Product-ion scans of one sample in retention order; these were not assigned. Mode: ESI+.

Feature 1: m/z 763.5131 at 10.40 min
M/Z | relative abundance
:--- | :---
101.0736 | 100
120.9679 | 71
184.0753 | 44
763.5193 | 31
101.0487 | 26
761.6019 | 25
667.4545 | 24
761.6752 | 24
354.2197 | 21
761.4744 | 19
621.4795 | 18
102.0681 | 18
440.2158 | 17
600.4929 | 17
628.4977 | 16
695.9760 | 16
159.0312 | 16
241.1939 | 15
759.6000 | 15
377.3193 | 14
590.4482 | 14
622.4913 | 14
719.4792 | 14
189.0010 | 14
219.0626 | 14
299.0631 | 12
583.0472 | 12
203.0285 | 12

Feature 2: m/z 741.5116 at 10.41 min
M/Z | relative abundance
:--- | :---
741.5007 | 100
600.5124 | 14
686.4472 | 10
353.1846 | 10
177.1677 | 10
545.4649 | 10
590.4742 | 9
461.2055 | 9
469.2295 | 9
675.5213 | 9
147.1145 | 9
711.6596 | 9
116.9906 | 9
542.8875 | 8
515.3665 | 8
337.1832 | 8
599.4805 | 8
539.4538 | 7
623.5469 | 7
685.4191 | 7
341.2630 | 7
622.4666 | 7
433.2381 | 7
220.0316 | 6
274.1722 | 6
695.4560 | 6
195.0006 | 5
233.1529 | 5

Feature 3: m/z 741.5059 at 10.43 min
M/Z | relative abundance
:--- | :---
741.5123 | 100
685.4380 | 22
335.2188 | 21
600.5051 | 16
599.5070 | 16
578.9537 | 15
585.4675 | 13
137.1359 | 13
460.1898 | 13
603.7264 | 11
219.0024 | 11
306.2735 | 11
197.9733 | 11
687.1810 | 11
157.1257 | 11
185.0661 | 11
120.9686 | 10
678.6047 | 10
170.1976 | 10
485.3831 | 9
562.5631 | 9
211.0146 | 9
363.1147 | 9
597.4988 | 9
342.1248 | 9
604.5045 | 9
461.2151 | 9
739.9919 | 9

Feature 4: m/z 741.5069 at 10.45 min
M/Z | relative abundance
:--- | :---
741.5131 | 100
599.5065 | 15
685.4208 | 13
601.5027 | 8
176.0788 | 8
698.3655 | 7
161.1326 | 7
198.0918 | 7
739.3900 | 7
170.1125 | 7
589.4944 | 7
738.5569 | 6
347.1951 | 6
501.3327 | 6
147.1123 | 6
425.3473 | 6
164.0084 | 6
301.2996 | 6
600.4506 | 6
154.9997 | 5
184.0780 | 5
195.0066 | 5
705.2934 | 5
650.3070 | 5
498.9719 | 5
573.4731 | 5
319.2617 | 5
687.4319 | 5

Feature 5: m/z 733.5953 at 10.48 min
M/Z | relative abundance
:--- | :---
733.5935 | 100
299.3035 | 10
245.9570 | 8
690.9775 | 8
245.0316 | 7
731.5907 | 7
302.0135 | 7
261.0424 | 6
479.3562 | 6
694.0156 | 6
667.3970 | 6
336.9875 | 6
167.1395 | 5
597.4971 | 5
663.5851 | 5
731.5468 | 5
186.9836 | 4
194.7959 | 4
423.3601 | 4
437.3799 | 4
597.0777 | 4
693.5083 | 4
662.5972 | 4
462.1946 | 4
381.0708 | 4
730.6419 | 4
731.4739 | 4
575.4825 | 4

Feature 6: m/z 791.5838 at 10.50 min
M/Z | relative abundance
:--- | :---
791.5811 | 100
720.6407 | 36
513.3643 | 30
195.0697 | 21
157.0831 | 19
277.1008 | 18
721.6558 | 18
130.0456 | 17
151.1090 | 17
612.5028 | 17
410.1460 | 16
721.6978 | 16
282.2032 | 15
283.2808 | 15
686.4763 | 15
296.0272 | 15
192.0075 | 15
382.2198 | 15
721.5969 | 15
748.5103 | 15
514.3602 | 13
261.2188 | 13
455.0644 | 13
455.3853 | 13
599.5142 | 13
722.6129 | 13
788.4941 | 12
503.3469 | 11

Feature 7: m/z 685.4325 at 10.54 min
M/Z | relative abundance
:--- | :---
685.4396 | 100
616.5011 | 48
615.4950 | 47
617.5056 | 9
573.9912 | 6
131.9655 | 6
187.1409 | 6
242.2332 | 6
534.3131 | 5
640.0102 | 5
364.9413 | 5
398.2343 | 5
302.2150 | 5
267.0650 | 5
364.1049 | 5
657.5182 | 5
427.0776 | 5
495.2675 | 5
349.1632 | 4
438.2754 | 4
212.1101 | 4
666.6580 | 4
615.5785 | 4
237.0639 | 4
594.9989 | 4
254.7937 | 4
615.6180 | 4
682.2963 | 4

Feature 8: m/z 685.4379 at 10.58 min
M/Z | relative abundance
:--- | :---
685.4301 | 100
615.5045 | 44
616.4992 | 20
642.9973 | 9
619.1889 | 7
278.2578 | 7
325.2118 | 6
210.1176 | 6
239.1828 | 6
178.0944 | 5
598.5215 | 5
622.0221 | 5
189.0318 | 4
468.3409 | 4
509.3562 | 4
409.0189 | 4
676.3588 | 3
683.5042 | 3
683.7416 | 3
619.2354 | 3
301.2205 | 3

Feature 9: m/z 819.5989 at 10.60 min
M/Z | relative abundance
:--- | :---
819.5915 | 100
817.5790 | 39
591.5028 | 20
192.1118 | 19
642.9164 | 19
129.9852 | 18
620.4933 | 16
694.4407 | 15
244.0284 | 15
518.3365 | 15
167.9885 | 15
639.0605 | 14
751.6039 | 14
637.4501 | 14
517.3279 | 13
539.3530 | 13
414.2184 | 13
712.5591 | 13
790.5916 | 13
337.2695 | 12
705.4446 | 12
739.4933 | 12
292.1633 | 12
158.9711 | 11
633.4100 | 11
279.2301 | 11
641.4979 | 11
587.4088 | 10

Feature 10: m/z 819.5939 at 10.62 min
M/Z | relative abundance
:--- | :---
817.6399 | 100
817.5583 | 82
541.4706 | 80
817.5980 | 72
815.4991 | 70
509.2712 | 67
625.4289 | 63
343.0511 | 60
740.4247 | 58
761.4980 | 57
494.3170 | 54
540.3727 | 51
595.3501 | 51
597.4227 | 50
197.0723 | 49
816.5665 | 49
371.1497 | 47
789.6555 | 42
345.1591 | 40
463.3118 | 40
707.4868 | 39
580.9445 | 36
649.3738 | 35
521.2643 | 34
752.6792 | 34
817.4795 | 34
799.6819 | 33
696.9736 | 32

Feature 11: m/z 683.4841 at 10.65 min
M/Z | relative abundance
:--- | :---
615.4914 | 100
616.4937 | 52
617.5178 | 23
313.2807 | 18
681.2715 | 17
620.0585 | 13
264.2942 | 12
599.2506 | 10
635.2487 | 10
681.4105 | 10
681.5876 | 10
137.0952 | 9
617.3679 | 9
301.0641 | 7
136.1234 | 7
257.2202 | 7
683.4768 | 7
337.2700 | 7
614.5507 | 7
124.1215 | 7
447.3026 | 7
284.2328 | 6
488.1544 | 6
496.3214 | 6
432.2875 | 6
424.3607 | 5
615.6237 | 4
463.4287 | 3

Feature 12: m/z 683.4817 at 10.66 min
M/Z | relative abundance
:--- | :---
615.4996 | 100
616.4995 | 54
681.2719 | 10
617.4860 | 10
359.2549 | 9
152.1544 | 7
257.2274 | 7
621.4061 | 7
197.0721 | 7
681.4603 | 6
507.2913 | 6
168.0015 | 6
595.3108 | 5
466.9196 | 5
255.0174 | 5
161.9805 | 4
656.9310 | 4
647.9539 | 4
216.1921 | 4
642.9874 | 4
597.9206 | 4
385.3065 | 4
298.2715 | 4
615.3842 | 4
227.1805 | 4
213.0356 | 4
445.2848 | 4
313.2734 | 4

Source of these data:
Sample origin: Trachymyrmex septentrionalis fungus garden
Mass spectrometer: maXis
Preparation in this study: Fungus gardens extracted with dichloromethane:methanol 2:1; UltiMate 3000 UPLC, Kinetex C18 1.7 um 50x2.1 mm column, maXis Q-TOF, ESI positive.
Latitude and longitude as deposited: 34.68 N, 78.60 W
Material: fungus garden
Method: reverse phase C18, ESI positive, maXis Q-TOF
Extract: dichloromethane-methanol 2:1
Dataset: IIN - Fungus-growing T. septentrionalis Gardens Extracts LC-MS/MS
